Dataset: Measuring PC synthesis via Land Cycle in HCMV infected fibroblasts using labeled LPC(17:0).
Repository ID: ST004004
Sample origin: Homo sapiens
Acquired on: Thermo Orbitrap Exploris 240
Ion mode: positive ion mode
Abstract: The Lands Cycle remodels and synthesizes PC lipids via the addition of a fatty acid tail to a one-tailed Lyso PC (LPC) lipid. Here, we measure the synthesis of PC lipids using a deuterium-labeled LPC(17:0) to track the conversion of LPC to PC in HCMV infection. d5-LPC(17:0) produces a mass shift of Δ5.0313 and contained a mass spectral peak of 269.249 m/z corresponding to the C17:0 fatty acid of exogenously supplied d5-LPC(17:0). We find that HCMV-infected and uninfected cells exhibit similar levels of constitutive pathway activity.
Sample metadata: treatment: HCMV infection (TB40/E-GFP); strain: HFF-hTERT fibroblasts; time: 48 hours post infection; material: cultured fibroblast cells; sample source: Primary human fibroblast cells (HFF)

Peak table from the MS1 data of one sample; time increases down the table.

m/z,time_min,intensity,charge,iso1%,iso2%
970.786,11.67,5.3e4,1,81,-
748.697,11.68,3.2e5,1,59,23
664.602,11.68,2.8e5,1,51,18
916.831,11.68,1.3e5,1,58,-
920.856,11.68,5.7e4,-,-,-
708.665,11.68,5.4e4,-,-,-
734.681,11.69,5.2e4,-,-,-
918.848,11.70,3.1e5,-,-,-
895.852,11.70,6.2e4,-,-,-
839.710,11.72,7.6e4,1,83,-
801.694,11.74,5.2e5,1,58,19
838.786,11.74,1.8e5,1,71,-
852.800,11.74,9.5e4,1,60,-
942.848,11.75,6.0e5,1,76,-
866.817,11.75,3.7e5,1,70,20
914.817,11.75,3.2e5,1,64,-
834.755,11.75,3.2e5,1,60,-
928.832,11.75,1.5e5,1,69,-
893.698,11.75,1.3e5,1,67,-
817.668,11.75,6.5e4,-,-,-
512.264,11.75,5.5e4,-,-,-
646.473,11.75,5.4e4,-,-,-
504.313,11.75,5.2e4,-,-,-
428.176,11.76,6.1e4,-,-,-
656.634,11.76,5.2e4,-,-,-
1216.095,11.78,3.9e5,1,82,44
741.629,11.78,3.0e5,1,47,-
614.587,11.78,2.5e5,1,34,-
684.665,11.78,1.2e5,-,-,-
1211.140,11.78,1.1e5,1,114,-
1296.237,11.78,8.9e4,-,-,-
635.516,11.78,7.7e4,-,-,-
946.786,11.78,6.3e4,-,-,-
507.365,11.78,5.3e4,-,-,-
756.666,11.79,5.0e5,1,52,15
1316.127,11.79,1.8e5,1,121,-
697.591,11.79,7.6e4,1,60,-
735.548,11.80,2.8e5,1,73,-
683.319,11.80,7.0e4,-,-,-
431.243,11.80,5.3e4,-,-,-
770.681,11.81,2.0e5,1,50,-
787.561,11.81,6.8e4,1,47,-
965.743,11.81,5.6e4,-,-,-
683.574,11.82,6.1e4,-,-,-
594.360,11.82,5.8e4,-,-,-
940.832,11.83,3.6e5,1,58,-
925.796,11.83,2.1e5,1,69,27
968.863,11.84,5.8e5,1,70,-
892.833,11.84,5.5e5,1,58,-
864.801,11.84,3.0e5,1,55,-
919.714,11.84,1.8e5,1,62,-
860.770,11.84,1.6e5,1,82,-
843.684,11.84,1.4e5,1,36,-
878.817,11.84,1.2e5,-,-,-
221.117,11.84,6.9e4,-,-,-
971.728,11.84,5.9e4,-,-,-
948.836,11.84,5.7e4,-,-,-
1242.111,11.84,5.6e4,-,-,-
964.739,11.85,9.2e4,-,-,-
895.700,11.85,7.3e4,-,-,-
1027.974,11.86,7.7e4,1,67,-
1572.429,11.86,7.1e4,1,129,-
1035.835,11.86,5.5e4,1,100,-
1268.127,11.87,4.3e5,1,90,48
710.681,11.87,2.9e5,1,56,20
682.650,11.87,2.1e5,1,46,-
1263.171,11.87,2.0e5,1,98,-
661.532,11.87,1.9e5,1,58,-
688.199,11.87,9.6e4,-,-,-
713.547,11.87,7.7e4,-,-,-
696.665,11.87,6.9e4,1,64,-
907.260,11.87,6.3e4,-,-,-
1450.281,11.87,5.6e4,1,119,-
926.853,11.88,1.6e5,1,67,-
910.785,11.88,5.3e4,-,-,-
760.697,11.90,2.2e5,-,-,-
1318.143,11.90,1.0e5,1,123,49
761.700,11.91,1.8e5,-,-,-
711.548,11.91,1.1e5,1,57,-
746.681,11.91,7.7e4,-,-,-
732.665,11.92,1.5e5,1,68,-
869.699,11.92,1.3e5,1,60,-
890.817,11.93,3.1e5,1,69,-
554.348,11.93,5.7e4,-,-,-
918.848,11.94,6.4e5,1,69,-
922.786,11.94,5.5e5,1,71,-
1006.879,11.94,3.4e5,1,67,-
904.831,11.95,1.6e5,-,-,-
927.741,11.95,1.5e5,1,68,-
992.864,11.95,8.2e4,1,57,-
209.201,11.95,6.7e4,-,-,-
532.363,11.95,5.5e4,-,-,-
810.754,11.96,6.2e5,1,51,18
815.709,11.96,1.9e5,1,33,-
776.728,11.97,4.4e5,1,57,17
894.848,11.97,4.2e5,1,62,22
786.712,11.97,3.1e5,1,78,22
758.681,11.97,1.8e5,1,57,-
737.563,11.97,1.5e5,1,60,-
886.786,11.97,9.8e4,1,60,-
743.645,11.97,9.6e4,1,76,-
772.697,11.97,9.0e4,1,48,-
697.589,11.98,4.4e5,1,54,13
692.634,11.98,3.7e5,1,57,23
415.211,12.00,5.5e4,-,-,-
708.666,12.01,2.8e5,1,54,15
762.712,12.01,1.6e5,1,47,-
683.574,12.01,7.7e4,-,-,-
678.618,12.01,7.0e4,-,-,-
214.217,12.01,6.3e4,-,-,-
928.830,12.01,6.1e4,-,-,-
948.801,12.02,2.6e5,-,-,-
371.358,12.02,1.4e5,-,-,-
1320.158,12.02,1.3e5,1,112,59
722.681,12.02,1.1e5,1,58,-
1316.206,12.02,9.1e4,-,-,-
739.562,12.02,8.2e4,-,-,-
1315.202,12.02,6.0e4,-,-,-
748.696,12.02,5.7e4,-,-,-
736.697,12.03,3.9e5,1,63,-
687.548,12.03,2.2e5,1,42,-
1032.896,12.03,1.5e5,1,91,-
1282.144,12.03,1.3e5,1,102,34
633.558,12.04,5.2e5,1,52,12
628.603,12.04,7.6e4,-,-,-
646.473,12.04,5.2e4,-,-,-
916.832,12.05,5.7e5,1,70,-
930.848,12.05,3.0e5,1,62,-
949.805,12.05,2.1e5,-,-,-
712.697,12.05,1.8e5,1,68,-
878.819,12.05,1.4e5,1,50,-
953.758,12.05,7.8e4,-,-,-
967.852,12.05,6.3e4,-,-,-
713.648,12.05,5.4e4,-,-,-
725.366,12.05,5.4e4,-,-,-
720.410,12.05,5.3e4,-,-,-
841.726,12.06,3.2e5,1,50,16
895.715,12.06,2.0e5,1,61,28
278.245,12.06,9.9e4,-,-,-
467.221,12.06,6.2e4,-,-,-
569.367,12.07,9.6e4,-,-,-
929.757,12.08,1.8e5,1,57,-
488.337,12.08,5.4e4,-,-,-
507.365,12.08,5.2e4,-,-,-
924.801,12.09,5.6e5,1,75,-
1008.895,12.09,3.6e5,1,79,-
947.729,12.09,7.4e4,-,-,-
526.431,12.09,6.0e4,-,-,-
994.879,12.10,1.1e5,1,59,-
1647.447,12.10,9.8e4,1,154,-
506.420,12.10,6.7e4,-,-,-
551.355,12.10,5.5e4,-,-,-
722.593,12.11,1.8e5,-,-,-
724.696,12.11,1.6e5,1,67,-
548.358,12.11,6.6e4,-,-,-
787.716,12.11,5.4e4,-,-,-
1646.446,12.11,5.2e4,-,-,-
654.618,12.12,5.2e5,1,53,16
801.731,12.12,2.5e5,-,-,-
928.815,12.12,1.3e5,-,-,-
696.666,12.12,9.9e4,1,59,-
506.347,12.12,5.6e4,-,-,-
1297.163,12.13,6.5e4,-,-,-
942.848,12.14,4.8e5,1,74,-
867.741,12.14,2.6e5,1,52,23
675.551,12.14,1.2e5,-,-,-
812.728,12.14,9.4e4,1,54,-
784.696,12.14,7.6e4,1,49,-
228.232,12.14,5.8e4,-,-,-
223.064,12.14,5.5e4,-,-,-
742.650,12.15,5.7e5,1,59,19
826.743,12.15,5.2e5,1,49,17
747.605,12.15,3.2e5,1,50,18
973.745,12.15,7.4e4,-,-,-
974.817,12.15,6.0e4,-,-,-
921.731,12.16,1.8e5,1,82,-
694.640,12.16,1.2e5,-,-,-
713.563,12.16,7.4e4,-,-,-
952.824,12.16,5.9e4,-,-,-
955.771,12.16,5.3e4,-,-,-
845.699,12.18,1.5e5,1,62,-
897.714,12.18,7.6e4,1,61,-
912.801,12.18,7.1e4,-,-,-
866.817,12.19,3.4e5,1,68,16
880.832,12.19,1.5e5,1,68,-
429.145,12.19,6.3e4,-,-,-
551.503,12.21,7.0e4,-,-,-
1035.914,12.21,5.9e4,-,-,-
972.891,12.22,2.4e5,-,-,-
996.893,12.23,6.9e4,1,72,-
462.146,12.23,5.4e4,-,-,-
685.590,12.24,1.0e5,-,-,-
893.756,12.24,8.1e4,-,-,-
697.589,12.25,6.2e5,1,50,12
762.712,12.25,2.2e5,1,48,-
734.681,12.25,1.3e5,1,49,-
686.593,12.25,8.3e4,-,-,-
913.700,12.25,5.7e4,-,-,-
906.848,12.26,2.8e5,1,71,-
871.715,12.26,2.3e5,1,57,-
764.728,12.26,1.5e5,1,61,-
701.254,12.26,7.2e4,-,-,-
712.697,12.27,5.6e5,1,43,12
888.801,12.27,3.9e5,1,56,-
684.665,12.27,3.6e5,1,48,17
1480.325,12.27,3.0e5,1,87,48
680.634,12.27,2.0e5,1,44,-
973.898,12.27,1.4e5,-,-,-
1318.222,12.27,1.2e5,-,-,-
698.681,12.27,1.0e5,-,-,-
517.447,12.27,9.9e4,-,-,-
371.316,12.27,9.3e4,-,-,-
1317.219,12.27,8.5e4,-,-,-
538.163,12.27,6.1e4,-,-,-
678.364,12.27,5.4e4,-,-,-
1896.740,12.28,4.6e5,1,140,95
1351.297,12.28,3.8e5,1,99,44
1250.176,12.28,2.9e5,1,109,41
925.805,12.28,2.1e5,-,-,-
1322.174,12.28,1.5e5,1,72,-
939.820,12.28,7.5e4,-,-,-
578.522,12.28,7.2e4,-,-,-
1037.851,12.28,7.1e4,1,77,-
1288.132,12.28,6.9e4,-,-,-
295.190,12.28,5.3e4,-,-,-
1891.787,12.29,2.0e5,1,130,102
923.729,12.29,1.4e5,1,51,-
1338.283,12.29,9.4e4,-,-,-
663.548,12.30,2.0e5,1,47,-
715.561,12.30,7.1e4,-,-,-
537.535,12.30,5.4e4,-,-,-
718.650,12.31,5.8e5,1,57,17
802.743,12.31,2.4e5,1,74,21
723.605,12.31,1.6e5,1,58,-
1923.758,12.32,1.1e5,1,95,-
938.816,12.32,6.5e4,-,-,-
1949.775,12.34,3.5e5,1,69,34
897.731,12.34,2.3e5,1,64,-
1948.773,12.34,1.6e5,-,-,-
577.519,12.34,1.5e5,-,-,-
1506.340,12.34,1.4e5,1,113,55
1377.311,12.34,1.4e5,-,-,-
1276.190,12.34,1.2e5,-,-,-
516.332,12.34,9.2e4,-,-,-
602.447,12.34,7.3e4,-,-,-
822.754,12.34,6.2e4,-,-,-
788.616,12.34,5.4e4,-,-,-
689.563,12.35,4.0e5,-,-,-
243.211,12.35,1.4e5,-,-,-
257.226,12.35,9.8e4,-,-,-
1722.467,12.35,9.6e4,1,139,109
835.239,12.35,9.1e4,1,72,-
950.749,12.35,8.6e4,-,-,-
467.262,12.35,8.1e4,-,-,-
718.531,12.35,5.4e4,-,-,-
724.697,12.36,4.7e5,1,51,-
1969.832,12.36,4.1e5,1,131,91
1403.328,12.36,4.0e5,1,113,74
1533.360,12.36,3.6e5,1,63,-
950.817,12.36,3.4e5,1,71,-
1302.208,12.36,3.1e5,1,123,61
1020.955,12.36,2.9e5,1,31,-
1340.163,12.36,2.1e5,1,63,71
1390.317,12.36,1.4e5,-,-,-
1063.867,12.36,1.1e5,-,-,-
1034.910,12.36,1.0e5,-,-,-
732.552,12.36,8.9e4,-,-,-
215.179,12.36,6.9e4,-,-,-
209.201,12.36,6.8e4,-,-,-
652.611,12.36,6.6e4,-,-,-
229.195,12.36,6.4e4,-,-,-
430.259,12.36,6.1e4,-,-,-
1345.250,12.36,6.0e4,-,-,-
725.663,12.36,5.8e4,-,-,-
810.569,12.36,5.6e4,-,-,-
701.253,12.36,5.2e4,-,-,-
1974.786,12.37,6.2e5,1,178,-
741.577,12.37,4.1e5,1,59,-
1019.951,12.37,2.5e5,-,-,-
1532.355,12.37,2.3e5,-,-,-
287.273,12.37,1.4e5,-,-,-
750.712,12.37,1.3e5,1,65,-
758.567,12.37,1.2e5,1,58,-
735.560,12.37,1.2e5,-,-,-
906.855,12.37,1.2e5,-,-,-
393.291,12.37,1.1e5,-,-,-
731.547,12.37,1.1e5,-,-,-
259.242,12.37,1.1e5,-,-,-
803.547,12.37,1.1e5,-,-,-
1361.280,12.37,1.0e5,1,102,73
299.062,12.37,9.7e4,-,-,-
277.180,12.37,9.3e4,-,-,-
386.378,12.37,8.9e4,-,-,-
573.440,12.37,8.4e4,-,-,-
663.609,12.37,7.6e4,-,-,-
212.201,12.37,7.1e4,-,-,-
550.217,12.37,6.0e4,-,-,-
772.274,12.37,5.8e4,-,-,-
690.567,12.38,2.0e5,1,25,-
949.744,12.38,1.0e5,-,-,-
1346.249,12.38,9.5e4,1,111,-
273.258,12.38,9.0e4,-,-,-
1393.180,12.38,7.9e4,-,-,-
380.352,12.38,6.6e4,-,-,-
651.608,12.39,1.5e5,-,-,-
1058.911,12.39,1.1e5,-,-,-
233.226,12.39,9.2e4,-,-,-
531.462,12.39,6.7e4,-,-,-
922.879,12.40,5.3e5,1,48,15
682.649,12.40,1.8e5,-,-,-
1064.870,12.40,1.1e5,-,-,-
396.332,12.40,9.6e4,-,-,-
711.605,12.40,7.8e4,-,-,-
335.279,12.40,7.2e4,-,-,-
490.316,12.40,6.7e4,-,-,-
969.867,12.40,6.6e4,-,-,-
706.650,12.42,1.5e5,-,-,-
707.653,12.42,1.5e5,-,-,-
843.741,12.42,8.5e4,-,-,-
526.431,12.42,6.2e4,-,-,-
492.427,12.42,5.3e4,-,-,-
1560.378,12.43,8.1e4,-,-,-
786.600,12.43,7.7e4,-,-,-
958.879,12.44,6.6e5,1,62,-
1010.910,12.44,5.4e5,1,68,-
1312.189,12.44,2.4e5,1,93,-
790.743,12.44,1.6e5,-,-,-
1307.232,12.44,1.5e5,-,-,-
996.896,12.44,1.5e5,1,60,-
931.834,12.44,1.3e5,-,-,-
740.677,12.44,9.7e4,-,-,-
1558.372,12.44,9.6e4,-,-,-
594.161,12.44,9.6e4,-,-,-
506.420,12.44,6.8e4,-,-,-
503.414,12.44,6.1e4,-,-,-
1350.205,12.44,5.3e4,-,-,-
880.745,12.44,5.1e4,-,-,-
565.566,12.44,5.1e4,-,-,-
744.665,12.45,5.4e5,1,55,21
828.759,12.45,3.9e5,1,64,21
740.725,12.45,3.8e5,1,65,16
914.817,12.45,1.7e5,1,72,-
931.773,12.45,1.5e5,1,78,-
656.634,12.45,1.4e5,1,52,-
814.744,12.45,1.0e5,-,-,-
975.759,12.45,8.5e4,1,65,-
209.201,12.45,7.8e4,-,-,-
802.744,12.45,7.1e4,1,48,-
223.064,12.45,5.8e4,-,-,-
529.414,12.45,5.7e4,-,-,-
661.590,12.46,6.4e5,1,47,-
923.746,12.46,2.4e5,1,70,23
749.621,12.46,2.4e5,1,46,-
574.316,12.47,5.3e4,-,-,-
976.832,12.48,6.7e4,-,-,-
869.757,12.49,3.1e5,1,71,33
952.833,12.49,3.0e5,1,70,45
1036.927,12.49,1.7e5,1,81,-
1338.205,12.49,7.8e4,1,96,-
1376.221,12.49,7.4e4,1,86,-
907.852,12.49,6.8e4,-,-,-
728.667,12.49,5.6e4,-,-,-
649.589,12.50,1.0e5,1,50,-
957.788,12.50,6.5e4,1,91,-
764.728,12.51,2.9e5,1,75,-
736.697,12.51,2.3e5,1,55,-
715.579,12.51,1.5e5,1,50,-
721.661,12.51,1.4e5,1,56,-
383.367,12.51,8.7e4,-,-,-
767.592,12.52,6.2e4,-,-,-
940.832,12.53,7.9e4,-,-,-
1795.485,12.54,6.3e4,1,102,-
895.773,12.57,1.8e5,-,-,-
670.649,12.57,5.8e4,-,-,-
890.817,12.58,6.5e5,1,64,28
974.909,12.58,5.8e5,1,70,24
1012.926,12.58,4.6e5,1,66,-
854.775,12.58,2.6e5,1,75,23
998.911,12.58,1.3e5,1,72,-
934.792,12.58,1.1e5,-,-,-
1052.864,12.58,1.0e5,1,55,-
968.770,12.58,7.9e4,1,69,-
676.609,12.58,7.7e4,-,-,-
840.759,12.58,6.4e4,-,-,-
755.747,12.58,6.0e4,-,-,-
928.833,12.59,5.8e5,1,70,-
770.681,12.59,3.9e5,1,55,18
775.636,12.59,1.8e5,1,60,-
978.848,12.59,1.1e5,-,-,-
687.605,12.60,5.8e5,1,48,18
766.744,12.60,4.6e5,1,57,19
894.848,12.60,3.5e5,1,57,18
908.863,12.60,2.0e5,1,68,26
873.732,12.60,1.2e5,1,63,-
703.581,12.60,7.3e4,-,-,-
925.746,12.60,5.4e4,-,-,-
682.650,12.61,3.9e5,1,57,15
933.788,12.61,1.6e5,-,-,-
579.535,12.62,6.1e4,-,-,-
790.743,12.65,1.5e5,1,56,-
